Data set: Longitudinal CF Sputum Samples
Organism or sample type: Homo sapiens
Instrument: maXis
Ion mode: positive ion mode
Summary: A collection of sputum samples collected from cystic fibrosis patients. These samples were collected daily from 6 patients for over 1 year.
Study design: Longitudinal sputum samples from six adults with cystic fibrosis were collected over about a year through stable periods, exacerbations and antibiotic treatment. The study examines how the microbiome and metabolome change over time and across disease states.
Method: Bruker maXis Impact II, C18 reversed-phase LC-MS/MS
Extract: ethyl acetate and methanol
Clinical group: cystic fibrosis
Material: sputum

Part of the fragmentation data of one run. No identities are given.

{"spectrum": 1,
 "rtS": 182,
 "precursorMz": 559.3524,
 "data": [[143.124, 124], [147.119, 92], [153.101, 139], [171.112, 103], [173.131, 96], [183.079, 91], [186.127, 93], [187.101, 105], [189.120, 94], [195.084, 119], [201.125, 94], [214.118, 144], [217.085, 104], [230.111, 296], [240.138, 117], [282.191, 113], [283.176, 97], [395.283, 92], [440.301, 118], [480.331, 150], [542.334, 153], [559.350, 999]]}

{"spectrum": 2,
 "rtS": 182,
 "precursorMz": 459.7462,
 "data": [[110.074, 305], [129.105, 999], [130.091, 336], [132.104, 472], [182.080, 325], [183.150, 330], [197.128, 709], [201.122, 506], [203.109, 437], [213.086, 735], [215.142, 576], [229.120, 391], [229.154, 349], [230.079, 409], [233.148, 312], [240.130, 338], [243.133, 571], [272.159, 418], [309.124, 309], [326.177, 302], [345.228, 618], [441.275, 585]]}

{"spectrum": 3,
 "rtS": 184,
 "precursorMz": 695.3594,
 "data": [[215.141, 158], [236.093, 45], [243.130, 69], [369.244, 43], [373.203, 133], [456.229, 48], [481.208, 83], [573.284, 50], [580.591, 52], [588.292, 89], [588.797, 47], [642.860, 45], [662.689, 50], [677.333, 47], [677.797, 44], [681.345, 57], [692.366, 95], [692.603, 46], [692.879, 46], [693.275, 45], [693.335, 173], [695.354, 999]]}

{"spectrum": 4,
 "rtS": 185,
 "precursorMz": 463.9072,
 "data": [[110.075, 367], [129.104, 206], [136.077, 101], [157.060, 96], [182.079, 88], [215.139, 999], [216.099, 190], [216.143, 170], [226.082, 96], [227.102, 100], [253.165, 118], [267.108, 191], [347.167, 86], [352.200, 122], [354.171, 189], [356.146, 186], [378.138, 136], [396.147, 188], [424.141, 87], [440.292, 86], [454.241, 358], [457.187, 84]]}

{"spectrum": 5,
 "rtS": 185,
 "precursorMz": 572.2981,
 "data": [[129.106, 582], [140.075, 430], [185.094, 477], [187.107, 399], [203.104, 886], [216.134, 315], [229.155, 827], [230.115, 410], [231.097, 972], [245.076, 357], [313.185, 826], [442.230, 999], [455.708, 324], [464.725, 721], [465.233, 434], [498.748, 462], [499.269, 416], [507.263, 697], [507.767, 517], [521.261, 654], [525.268, 344], [570.308, 522]]}

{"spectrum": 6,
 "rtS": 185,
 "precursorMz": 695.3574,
 "data": [[110.074, 48], [129.108, 28], [215.140, 150], [216.102, 34], [229.116, 47], [318.165, 32], [358.175, 28], [373.211, 41], [476.238, 31], [481.205, 109], [482.219, 35], [515.227, 33], [542.286, 33], [567.276, 31], [588.287, 122], [589.297, 39], [629.840, 30], [667.765, 40], [673.787, 30], [692.362, 46], [693.371, 67], [695.358, 999]]}

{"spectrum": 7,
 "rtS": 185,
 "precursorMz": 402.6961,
 "data": [[84.085, 171], [86.099, 265], [110.074, 732], [120.082, 999], [129.105, 344], [141.070, 159], [143.120, 741], [159.114, 199], [166.087, 557], [171.115, 223], [185.126, 168], [187.109, 248], [201.127, 163], [226.154, 200], [233.149, 261], [239.113, 411], [246.180, 170], [249.110, 165], [290.159, 181], [306.121, 191], [308.170, 578], [339.206, 159]]}

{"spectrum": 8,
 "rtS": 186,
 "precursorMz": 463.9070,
 "data": [[102.059, 164], [110.073, 747], [115.089, 204], [120.084, 151], [136.077, 244], [155.088, 136], [157.062, 137], [199.080, 161], [201.124, 185], [215.139, 999], [216.146, 130], [219.112, 175], [227.105, 138], [243.139, 126], [267.107, 258], [352.198, 130], [354.168, 423], [396.147, 219], [424.147, 231], [454.233, 389], [461.753, 176], [462.247, 161]]}

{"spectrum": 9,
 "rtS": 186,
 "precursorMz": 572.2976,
 "data": [[129.103, 190], [183.150, 235], [203.102, 999], [213.087, 249], [229.156, 584], [231.098, 523], [245.080, 219], [313.187, 396], [337.685, 206], [416.199, 200], [416.703, 225], [442.226, 535], [447.205, 199], [456.209, 474], [456.707, 256], [464.719, 636], [465.221, 297], [507.263, 645], [521.266, 272], [525.263, 212], [543.273, 292], [572.294, 273]]}

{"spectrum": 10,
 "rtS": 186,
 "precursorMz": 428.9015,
 "data": [[84.085, 299], [86.099, 152], [110.074, 416], [112.090, 208], [120.082, 188], [124.088, 185], [129.104, 999], [133.063, 206], [136.076, 236], [173.130, 169], [199.107, 150], [201.121, 170], [215.138, 401], [226.154, 149], [229.153, 342], [247.145, 216], [267.106, 170], [292.169, 160], [353.234, 149], [381.228, 374], [382.231, 221], [420.224, 268]]}

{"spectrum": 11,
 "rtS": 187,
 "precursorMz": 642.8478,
 "data": [[129.105, 139], [187.112, 70], [203.117, 75], [215.145, 120], [229.123, 81], [240.139, 87], [287.133, 76], [292.172, 67], [311.176, 70], [333.175, 85], [340.184, 65], [358.152, 67], [414.237, 92], [529.267, 112], [577.324, 93], [606.992, 77], [611.318, 66], [634.344, 67], [634.839, 132], [640.325, 102], [641.329, 95], [642.850, 999]]}

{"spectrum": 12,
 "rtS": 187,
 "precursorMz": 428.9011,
 "data": [[84.083, 223], [110.074, 429], [124.088, 279], [129.104, 999], [132.104, 298], [133.063, 794], [136.077, 391], [201.123, 280], [215.136, 531], [217.082, 279], [221.101, 237], [227.103, 264], [229.154, 664], [247.146, 351], [267.106, 232], [274.147, 297], [353.221, 212], [381.226, 484], [396.150, 261], [399.234, 242], [411.885, 251], [424.217, 210]]}

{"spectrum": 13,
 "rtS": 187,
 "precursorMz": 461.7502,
 "data": [[86.100, 196], [110.074, 592], [120.083, 173], [199.075, 151], [201.125, 339], [215.139, 999], [216.143, 167], [221.106, 185], [229.119, 156], [244.092, 211], [253.165, 156], [267.110, 269], [334.190, 180], [352.197, 155], [354.169, 590], [356.144, 216], [357.218, 200], [378.135, 154], [424.142, 256], [454.245, 397], [459.309, 363], [461.751, 979]]}

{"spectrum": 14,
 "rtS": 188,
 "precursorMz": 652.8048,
 "data": [[129.107, 135], [147.114, 64], [182.080, 47], [201.120, 36], [229.123, 45], [244.130, 65], [259.090, 35], [276.151, 39], [355.165, 53], [358.172, 38], [373.171, 47], [410.195, 38], [513.246, 41], [530.767, 37], [535.305, 37], [544.205, 39], [544.267, 36], [572.633, 34], [647.857, 35], [650.815, 61], [651.280, 46], [652.803, 999]]}

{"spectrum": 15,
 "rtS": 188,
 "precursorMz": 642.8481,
 "data": [[129.104, 202], [201.126, 220], [228.142, 77], [234.111, 87], [235.109, 87], [244.095, 84], [292.165, 116], [369.144, 98], [414.237, 104], [526.288, 79], [526.792, 78], [542.114, 79], [576.821, 98], [577.318, 100], [637.260, 79], [639.340, 120], [639.849, 110], [640.304, 89], [640.346, 96], [640.795, 80], [641.298, 114], [642.849, 999]]}

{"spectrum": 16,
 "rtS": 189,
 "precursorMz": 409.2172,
 "data": [[84.049, 227], [86.101, 247], [102.058, 426], [110.074, 154], [120.082, 227], [129.104, 871], [132.103, 178], [136.077, 156], [182.079, 187], [183.110, 177], [186.126, 578], [195.115, 158], [197.130, 142], [201.123, 999], [202.123, 167], [213.088, 219], [231.095, 152], [235.120, 142], [241.083, 275], [263.140, 132], [297.157, 142], [315.166, 240]]}

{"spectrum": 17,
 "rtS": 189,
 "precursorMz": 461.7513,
 "data": [[86.101, 221], [110.073, 233], [129.106, 182], [136.079, 670], [165.057, 342], [182.082, 452], [201.123, 472], [203.107, 179], [215.140, 403], [229.119, 338], [239.115, 171], [312.153, 162], [314.674, 182], [354.169, 209], [356.141, 232], [357.217, 402], [357.717, 167], [371.215, 186], [438.744, 161], [454.233, 280], [459.309, 312], [461.749, 999]]}

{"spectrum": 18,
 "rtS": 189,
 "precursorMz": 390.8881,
 "data": [[104.056, 166], [120.080, 585], [124.089, 239], [129.103, 999], [132.105, 159], [136.077, 342], [155.083, 221], [157.136, 162], [173.127, 262], [175.092, 301], [181.111, 168], [189.122, 300], [201.121, 268], [203.085, 182], [211.142, 207], [229.153, 414], [235.120, 190], [274.155, 324], [279.132, 157], [292.164, 191], [338.147, 179], [340.190, 209]]}

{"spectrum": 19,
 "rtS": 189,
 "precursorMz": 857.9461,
 "data": [[269.115, 56], [287.108, 50], [413.180, 52], [499.708, 53], [524.233, 71], [545.295, 47], [580.245, 49], [587.824, 47], [607.725, 50], [643.362, 51], [648.940, 47], [704.806, 46], [785.354, 69], [817.365, 52], [831.253, 47], [835.928, 46], [854.304, 46], [854.361, 76], [854.433, 100], [855.458, 57], [856.381, 83], [857.947, 999]]}

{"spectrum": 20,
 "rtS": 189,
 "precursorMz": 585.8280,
 "data": [[120.080, 121], [129.105, 465], [130.108, 127], [185.129, 103], [228.139, 142], [229.151, 168], [243.179, 136], [275.147, 159], [292.166, 213], [341.179, 113], [440.247, 107], [462.253, 105], [463.268, 118], [476.755, 152], [512.792, 114], [526.297, 217], [526.793, 280], [572.258, 102], [577.340, 138], [583.264, 112], [584.299, 183], [585.831, 999]]}

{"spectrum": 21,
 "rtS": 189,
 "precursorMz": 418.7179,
 "data": [[86.100, 80], [101.074, 70], [120.083, 182], [127.053, 71], [129.068, 101], [129.104, 138], [130.072, 67], [136.077, 131], [142.127, 111], [156.084, 83], [159.092, 116], [166.088, 123], [172.074, 92], [175.122, 76], [182.081, 66], [187.145, 999], [189.123, 73], [201.122, 225], [229.119, 91], [248.118, 66], [305.159, 111], [376.167, 69]]}

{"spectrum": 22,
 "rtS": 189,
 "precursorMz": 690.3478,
 "data": [[157.134, 68], [169.099, 75], [185.092, 109], [185.130, 303], [189.089, 108], [190.051, 143], [233.093, 118], [251.109, 182], [256.166, 167], [268.129, 258], [286.141, 106], [304.148, 68], [338.137, 83], [340.169, 96], [353.208, 70], [399.166, 191], [417.180, 182], [435.189, 999], [436.190, 205], [437.194, 102], [506.225, 126], [690.340, 77]]}

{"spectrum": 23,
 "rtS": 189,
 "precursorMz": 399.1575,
 "data": [[102.059, 190], [110.075, 629], [120.083, 999], [129.107, 232], [136.077, 374], [143.118, 197], [146.062, 237], [173.127, 161], [185.055, 180], [186.126, 201], [199.108, 182], [201.127, 179], [203.062, 169], [213.123, 175], [228.103, 172], [234.126, 171], [251.110, 227], [267.110, 161], [273.133, 201], [301.129, 550], [308.168, 266], [323.171, 165]]}

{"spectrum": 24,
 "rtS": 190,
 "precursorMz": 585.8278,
 "data": [[84.086, 93], [86.101, 98], [129.104, 519], [169.098, 72], [229.151, 82], [247.143, 106], [264.176, 66], [274.159, 83], [275.137, 64], [292.164, 80], [440.250, 88], [476.763, 102], [491.270, 65], [521.775, 71], [526.297, 188], [526.799, 106], [527.300, 81], [541.318, 64], [577.306, 67], [577.818, 74], [584.326, 77], [585.828, 999]]}

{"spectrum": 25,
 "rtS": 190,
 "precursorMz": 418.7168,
 "data": [[86.102, 198], [110.073, 179], [120.084, 211], [129.101, 355], [136.079, 177], [142.124, 120], [143.118, 171], [147.112, 185], [157.135, 171], [166.089, 165], [171.110, 124], [172.071, 122], [173.131, 138], [183.116, 108], [187.145, 999], [201.124, 131], [215.139, 207], [217.078, 108], [240.135, 143], [251.117, 128], [270.134, 114], [305.157, 137]]}

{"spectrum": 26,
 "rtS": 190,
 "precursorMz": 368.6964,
 "data": [[84.049, 146], [102.058, 393], [110.076, 218], [120.083, 207], [129.104, 999], [132.107, 141], [136.075, 176], [167.089, 141], [173.092, 302], [173.130, 176], [197.129, 230], [201.086, 153], [201.121, 147], [215.140, 282], [223.157, 223], [229.154, 318], [235.118, 289], [240.133, 577], [255.111, 149], [277.158, 177], [294.175, 395], [301.121, 165]]}

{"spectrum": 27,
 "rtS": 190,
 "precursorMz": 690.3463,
 "data": [[150.061, 135], [185.092, 181], [185.129, 155], [186.097, 98], [190.051, 139], [215.134, 98], [226.111, 128], [238.121, 130], [251.105, 420], [256.163, 138], [268.130, 249], [286.138, 115], [327.154, 113], [338.134, 97], [339.160, 115], [399.171, 109], [417.179, 143], [435.193, 999], [436.188, 250], [506.227, 158], [507.222, 105], [690.343, 255]]}

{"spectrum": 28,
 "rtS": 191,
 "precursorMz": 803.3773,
 "data": [[242.114, 303], [309.197, 171], [327.196, 182], [329.147, 172], [415.252, 500], [416.255, 228], [424.222, 251], [442.232, 240], [555.215, 252], [559.308, 258], [573.215, 186], [640.286, 312], [641.284, 171], [650.280, 253], [651.277, 166], [658.306, 224], [668.288, 999], [669.299, 533], [686.295, 572], [687.300, 244], [785.343, 173], [803.379, 841]]}

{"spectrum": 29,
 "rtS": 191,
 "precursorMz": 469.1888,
 "data": [[102.059, 196], [104.054, 268], [110.073, 233], [120.082, 350], [129.105, 999], [130.067, 313], [130.087, 251], [136.077, 199], [147.115, 706], [159.092, 461], [170.061, 247], [171.088, 186], [199.086, 485], [229.155, 475], [240.133, 185], [258.146, 355], [273.133, 373], [276.157, 401], [287.168, 194], [294.175, 187], [399.237, 225], [407.196, 253]]}

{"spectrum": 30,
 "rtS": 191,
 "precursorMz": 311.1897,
 "data": [[86.099, 208], [91.058, 276], [107.052, 157], [110.075, 740], [122.069, 143], [129.103, 686], [136.078, 568], [150.096, 180], [155.082, 199], [155.148, 142], [162.100, 176], [166.061, 173], [181.107, 245], [201.124, 189], [207.130, 201], [209.107, 262], [217.109, 181], [235.119, 999], [242.203, 177], [248.161, 164], [287.223, 191], [304.187, 162]]}

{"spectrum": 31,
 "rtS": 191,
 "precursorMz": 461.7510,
 "data": [[86.100, 257], [136.078, 423], [150.061, 92], [165.056, 303], [182.082, 349], [201.123, 565], [202.124, 92], [215.140, 93], [229.118, 123], [243.133, 113], [299.703, 156], [305.666, 183], [314.676, 202], [315.172, 97], [357.217, 450], [357.718, 200], [371.212, 120], [385.217, 100], [404.237, 127], [404.742, 103], [438.747, 202], [461.750, 999]]}

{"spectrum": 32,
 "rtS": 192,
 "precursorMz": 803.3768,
 "data": [[224.103, 141], [311.135, 212], [337.184, 231], [371.120, 206], [415.254, 999], [424.221, 294], [458.224, 156], [472.271, 166], [555.196, 554], [559.300, 230], [573.214, 198], [574.211, 167], [640.293, 157], [650.281, 300], [658.294, 152], [668.288, 789], [669.290, 214], [686.300, 577], [687.299, 204], [785.357, 175], [801.440, 139], [803.370, 600]]}

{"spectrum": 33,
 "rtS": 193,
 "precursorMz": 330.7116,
 "data": [[91.058, 215], [119.049, 262], [120.085, 252], [121.084, 143], [129.104, 283], [136.078, 999], [149.061, 193], [157.110, 285], [159.091, 167], [166.087, 285], [173.127, 210], [174.137, 299], [181.105, 146], [197.102, 242], [201.120, 226], [245.108, 277], [264.151, 143], [268.174, 248], [284.216, 224], [285.203, 267], [286.204, 141], [288.147, 291]]}

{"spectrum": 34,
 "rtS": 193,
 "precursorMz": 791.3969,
 "data": [[158.098, 39], [173.095, 48], [189.089, 42], [233.096, 35], [251.109, 53], [268.129, 46], [286.139, 82], [286.176, 179], [338.131, 36], [357.211, 145], [399.172, 63], [417.187, 39], [435.190, 999], [436.193, 202], [437.190, 60], [470.248, 33], [506.223, 152], [624.334, 49], [642.331, 47], [643.367, 37], [789.433, 35], [791.400, 302]]}

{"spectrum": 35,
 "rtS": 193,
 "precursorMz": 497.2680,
 "data": [[104.053, 415], [110.077, 310], [120.080, 370], [129.103, 927], [132.104, 427], [133.032, 290], [136.077, 999], [199.109, 326], [201.119, 392], [229.151, 375], [249.125, 319], [253.094, 503], [253.119, 386], [345.165, 537], [358.704, 333], [399.236, 437], [410.711, 927], [438.746, 430], [439.249, 678], [493.205, 380], [494.217, 456], [497.269, 616]]}

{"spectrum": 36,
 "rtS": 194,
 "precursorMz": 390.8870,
 "data": [[84.048, 121], [84.085, 456], [86.098, 111], [102.058, 139], [110.076, 166], [120.068, 359], [124.089, 611], [127.088, 363], [129.104, 999], [136.078, 195], [175.091, 202], [183.148, 143], [209.102, 188], [229.155, 232], [232.135, 109], [246.133, 109], [247.143, 157], [281.123, 336], [292.161, 177], [294.191, 123], [338.148, 182], [366.138, 156]]}

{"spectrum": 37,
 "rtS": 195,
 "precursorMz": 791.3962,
 "data": [[173.091, 84], [243.135, 49], [244.128, 46], [251.107, 79], [268.140, 51], [270.141, 41], [286.134, 42], [286.175, 180], [287.175, 77], [338.133, 87], [339.198, 45], [357.212, 106], [417.179, 82], [435.188, 999], [436.192, 164], [506.225, 134], [507.226, 66], [535.289, 43], [642.337, 47], [774.362, 43], [789.385, 43], [791.401, 295]]}

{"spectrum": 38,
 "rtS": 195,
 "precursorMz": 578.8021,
 "data": [[102.056, 134], [133.064, 140], [136.079, 306], [159.089, 134], [166.087, 126], [173.129, 130], [201.121, 138], [217.079, 198], [229.151, 195], [234.108, 754], [261.118, 131], [263.140, 130], [277.120, 137], [380.718, 136], [381.222, 150], [395.196, 126], [398.719, 153], [448.249, 175], [488.759, 165], [497.773, 144], [577.294, 270], [578.799, 999]]}

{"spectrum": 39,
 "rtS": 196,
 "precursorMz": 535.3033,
 "data": [[120.080, 264], [129.103, 719], [159.091, 117], [191.089, 115], [203.105, 115], [205.093, 112], [216.096, 115], [229.121, 155], [247.145, 214], [254.157, 122], [257.161, 108], [263.142, 125], [276.135, 168], [292.169, 216], [317.190, 123], [417.185, 123], [420.719, 128], [433.213, 148], [439.264, 200], [462.212, 123], [533.271, 112], [535.303, 999]]}

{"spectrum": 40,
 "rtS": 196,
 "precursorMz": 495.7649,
 "data": [[86.100, 318], [102.057, 204], [110.072, 240], [120.087, 306], [129.102, 280], [143.120, 464], [166.087, 280], [169.137, 228], [171.112, 195], [197.131, 372], [201.130, 263], [215.123, 200], [215.143, 349], [229.156, 207], [328.213, 228], [331.166, 645], [331.667, 231], [345.166, 239], [410.712, 999], [411.215, 334], [424.150, 236], [493.199, 514]]}

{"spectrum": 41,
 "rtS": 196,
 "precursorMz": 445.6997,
 "data": [[86.101, 297], [110.073, 369], [120.083, 999], [129.103, 305], [136.078, 497], [159.093, 911], [165.056, 420], [170.062, 404], [173.129, 244], [182.082, 519], [184.074, 187], [187.107, 208], [201.125, 205], [215.138, 193], [239.113, 259], [258.097, 212], [269.160, 270], [275.122, 238], [297.154, 185], [324.145, 580], [404.160, 189], [444.184, 189]]}

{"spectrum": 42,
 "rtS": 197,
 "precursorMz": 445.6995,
 "data": [[110.073, 445], [120.083, 902], [129.104, 177], [136.077, 457], [159.094, 999], [165.058, 270], [170.062, 246], [182.083, 594], [201.123, 338], [202.084, 229], [215.141, 177], [221.128, 358], [247.130, 221], [269.160, 290], [275.127, 454], [287.170, 228], [324.147, 537], [332.653, 198], [341.167, 213], [404.168, 243], [444.176, 288], [445.697, 273]]}

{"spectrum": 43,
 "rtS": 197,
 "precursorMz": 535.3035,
 "data": [[102.058, 181], [129.105, 999], [136.079, 370], [173.130, 178], [201.126, 198], [215.141, 201], [231.097, 164], [242.149, 160], [243.134, 260], [247.147, 150], [263.135, 149], [275.137, 177], [279.140, 144], [292.164, 275], [304.129, 151], [389.727, 145], [420.225, 260], [439.269, 260], [463.262, 178], [468.239, 149], [491.256, 159], [535.303, 655]]}

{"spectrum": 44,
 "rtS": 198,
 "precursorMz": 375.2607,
 "data": [[83.054, 241], [84.086, 74], [86.099, 122], [110.074, 180], [116.036, 78], [116.073, 298], [116.109, 478], [120.082, 301], [129.105, 134], [136.078, 83], [158.120, 999], [159.117, 127], [167.077, 79], [175.119, 90], [183.115, 80], [197.129, 175], [201.125, 158], [215.139, 165], [216.145, 76], [217.089, 107], [229.124, 78], [243.136, 163]]}

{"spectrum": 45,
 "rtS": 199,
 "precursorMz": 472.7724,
 "data": [[86.100, 533], [102.059, 242], [120.085, 316], [124.088, 213], [129.105, 999], [132.104, 785], [136.079, 556], [146.120, 236], [187.109, 336], [200.137, 204], [201.120, 254], [201.138, 232], [215.141, 693], [229.120, 249], [229.155, 671], [230.079, 396], [240.131, 270], [243.135, 343], [258.145, 323], [329.186, 294], [424.257, 212], [442.269, 220]]}

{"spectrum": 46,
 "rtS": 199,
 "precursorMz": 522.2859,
 "data": [[120.083, 624], [129.105, 257], [136.077, 999], [157.133, 427], [171.115, 337], [182.083, 340], [185.131, 692], [203.103, 518], [213.159, 304], [219.136, 603], [229.155, 443], [233.130, 312], [239.103, 356], [243.137, 346], [279.134, 375], [280.134, 308], [284.197, 322], [380.722, 255], [398.719, 599], [413.216, 275], [440.255, 341], [522.286, 677]]}

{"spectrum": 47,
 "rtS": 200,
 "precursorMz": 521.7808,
 "data": [[129.106, 381], [136.078, 999], [215.139, 265], [219.132, 315], [229.118, 209], [261.124, 213], [277.117, 202], [279.133, 203], [317.189, 593], [331.190, 273], [331.691, 192], [356.177, 244], [380.719, 365], [398.714, 347], [399.219, 240], [412.719, 379], [440.244, 393], [440.744, 199], [448.250, 318], [451.227, 245], [462.251, 457], [521.782, 744]]}

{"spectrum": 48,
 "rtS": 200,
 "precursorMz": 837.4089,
 "data": [[187.146, 135], [215.140, 109], [301.113, 272], [306.149, 205], [323.170, 121], [386.201, 153], [435.185, 115], [441.170, 184], [456.215, 116], [458.194, 108], [515.248, 401], [573.283, 103], [606.253, 140], [623.280, 118], [629.324, 277], [655.305, 143], [672.323, 145], [794.401, 471], [795.409, 265], [820.377, 514], [821.378, 109], [837.408, 999]]}

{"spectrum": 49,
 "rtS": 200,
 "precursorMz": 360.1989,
 "data": [[86.101, 293], [103.060, 102], [110.075, 183], [120.083, 999], [129.067, 98], [129.103, 218], [136.080, 138], [141.102, 174], [148.053, 121], [156.101, 173], [159.091, 210], [161.102, 99], [169.133, 103], [180.080, 140], [196.081, 118], [199.087, 108], [201.121, 342], [202.176, 123], [213.123, 275], [215.136, 142], [217.114, 104], [259.150, 124]]}

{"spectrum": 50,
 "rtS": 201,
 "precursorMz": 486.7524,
 "data": [[86.102, 208], [110.075, 257], [120.084, 278], [129.104, 574], [143.121, 416], [166.088, 162], [171.114, 197], [201.124, 427], [217.084, 391], [226.085, 476], [229.155, 237], [243.109, 999], [244.096, 487], [245.075, 241], [245.184, 163], [260.197, 276], [339.168, 188], [356.194, 371], [357.186, 205], [383.219, 191], [453.238, 193], [481.787, 193]]}

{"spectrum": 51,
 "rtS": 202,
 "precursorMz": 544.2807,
 "data": [[120.084, 432], [129.104, 268], [166.087, 396], [171.112, 226], [173.091, 272], [185.126, 248], [188.073, 999], [189.078, 265], [205.103, 305], [213.086, 248], [229.157, 313], [244.127, 256], [245.186, 230], [301.112, 319], [302.133, 574], [310.838, 336], [396.869, 397], [405.874, 389], [406.207, 256], [415.211, 282], [531.268, 251], [544.277, 325]]}

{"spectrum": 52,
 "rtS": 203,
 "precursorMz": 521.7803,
 "data": [[120.068, 187], [136.077, 999], [219.136, 225], [233.129, 106], [261.124, 135], [317.189, 373], [317.691, 100], [331.184, 239], [356.173, 174], [366.724, 122], [380.721, 161], [398.723, 307], [399.222, 110], [412.715, 202], [413.223, 123], [440.249, 311], [448.252, 146], [451.233, 112], [462.250, 161], [462.751, 109], [491.259, 94], [521.778, 631]]}

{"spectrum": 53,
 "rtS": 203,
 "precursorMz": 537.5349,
 "data": [[84.084, 456], [86.102, 620], [101.075, 640], [110.071, 504], [120.081, 844], [129.069, 762], [136.076, 813], [157.098, 477], [173.127, 470], [197.124, 568], [201.120, 549], [215.144, 738], [229.154, 468], [243.135, 722], [251.104, 472], [263.140, 645], [277.121, 999], [356.215, 522], [446.220, 502], [464.277, 465], [518.310, 483], [525.293, 515]]}

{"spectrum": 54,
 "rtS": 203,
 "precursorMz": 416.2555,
 "data": [[110.075, 333], [120.082, 374], [129.105, 240], [155.082, 268], [156.079, 748], [159.094, 191], [159.116, 206], [171.114, 469], [200.142, 242], [201.123, 246], [209.127, 167], [213.160, 178], [215.143, 279], [249.128, 287], [270.193, 205], [284.121, 327], [300.161, 213], [355.205, 218], [355.280, 565], [383.276, 999], [384.281, 230], [397.211, 164]]}

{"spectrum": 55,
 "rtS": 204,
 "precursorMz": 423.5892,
 "data": [[86.100, 224], [120.083, 199], [129.104, 999], [136.078, 314], [186.126, 580], [201.123, 332], [215.141, 117], [225.119, 136], [227.102, 216], [228.140, 117], [267.182, 214], [281.197, 233], [283.138, 275], [285.191, 347], [299.205, 136], [300.163, 168], [324.192, 124], [370.284, 164], [396.219, 210], [398.274, 233], [412.217, 119], [413.249, 138]]}

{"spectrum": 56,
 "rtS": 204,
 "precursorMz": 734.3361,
 "data": [[129.102, 87], [217.075, 35], [230.072, 28], [241.134, 38], [245.185, 28], [274.128, 27], [279.136, 35], [294.183, 34], [344.162, 26], [373.173, 42], [415.254, 58], [419.246, 27], [565.314, 36], [612.311, 28], [615.342, 34], [618.213, 50], [702.841, 64], [725.343, 27], [731.350, 90], [731.416, 25], [732.392, 35], [734.337, 999]]}

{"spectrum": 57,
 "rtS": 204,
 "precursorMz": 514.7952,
 "data": [[86.100, 63], [110.075, 79], [120.084, 122], [129.106, 191], [183.110, 76], [198.087, 67], [201.122, 81], [203.106, 62], [225.171, 85], [229.123, 61], [233.162, 75], [247.125, 72], [386.210, 61], [399.228, 70], [400.741, 82], [449.743, 61], [458.250, 121], [458.750, 62], [460.247, 62], [512.312, 89], [512.517, 66], [514.794, 999]]}

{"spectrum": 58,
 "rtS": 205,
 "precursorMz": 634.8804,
 "data": [[186.130, 208], [229.120, 301], [229.160, 169], [342.199, 160], [351.179, 139], [355.205, 141], [357.174, 344], [370.278, 232], [390.176, 188], [398.275, 324], [445.214, 173], [445.716, 146], [471.220, 236], [484.237, 219], [513.222, 151], [570.269, 181], [620.273, 130], [626.365, 156], [631.321, 161], [632.330, 241], [633.323, 247], [634.881, 999]]}

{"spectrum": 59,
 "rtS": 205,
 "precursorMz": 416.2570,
 "data": [[86.100, 171], [110.077, 310], [112.091, 121], [129.104, 340], [155.083, 264], [156.079, 934], [157.109, 140], [187.073, 121], [200.140, 286], [201.124, 156], [225.171, 257], [242.197, 317], [253.169, 119], [269.206, 117], [270.193, 471], [284.127, 306], [284.170, 175], [300.154, 181], [355.280, 837], [356.281, 151], [383.275, 999], [384.277, 126]]}

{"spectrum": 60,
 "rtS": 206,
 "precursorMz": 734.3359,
 "data": [[129.104, 80], [240.137, 27], [244.128, 11], [294.179, 30], [373.176, 32], [415.253, 14], [423.221, 13], [466.695, 15], [531.188, 12], [612.794, 12], [623.885, 12], [638.334, 13], [702.330, 27], [702.842, 17], [725.339, 12], [726.005, 12], [731.356, 24], [732.286, 15], [732.337, 26], [732.381, 35], [732.429, 22], [734.336, 999]]}

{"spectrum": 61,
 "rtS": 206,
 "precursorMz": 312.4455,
 "data": [[84.084, 116], [86.102, 123], [110.076, 395], [112.088, 250], [129.106, 191], [155.086, 167], [156.079, 809], [157.110, 479], [183.149, 340], [187.076, 328], [200.140, 199], [211.142, 120], [215.139, 133], [225.171, 382], [226.173, 145], [231.126, 220], [242.198, 999], [243.197, 118], [269.209, 183], [270.190, 791], [284.120, 164], [300.156, 169]]}

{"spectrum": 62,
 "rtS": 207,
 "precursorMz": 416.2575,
 "data": [[86.101, 172], [110.075, 331], [129.105, 465], [155.083, 264], [156.079, 999], [157.108, 143], [183.115, 142], [187.107, 138], [188.073, 208], [200.140, 376], [201.124, 340], [225.172, 355], [242.199, 262], [270.192, 357], [284.124, 455], [284.169, 168], [355.209, 138], [355.281, 593], [376.205, 162], [383.277, 906], [384.279, 154], [397.205, 185]]}

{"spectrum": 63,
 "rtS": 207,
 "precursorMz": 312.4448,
 "data": [[86.099, 339], [102.057, 137], [110.074, 637], [112.090, 162], [120.083, 267], [127.087, 175], [129.104, 863], [141.069, 126], [155.084, 287], [156.079, 842], [157.110, 524], [183.152, 229], [187.076, 161], [197.127, 179], [200.140, 227], [225.172, 420], [231.127, 316], [242.199, 899], [269.210, 230], [270.191, 999], [271.190, 146], [284.123, 252]]}
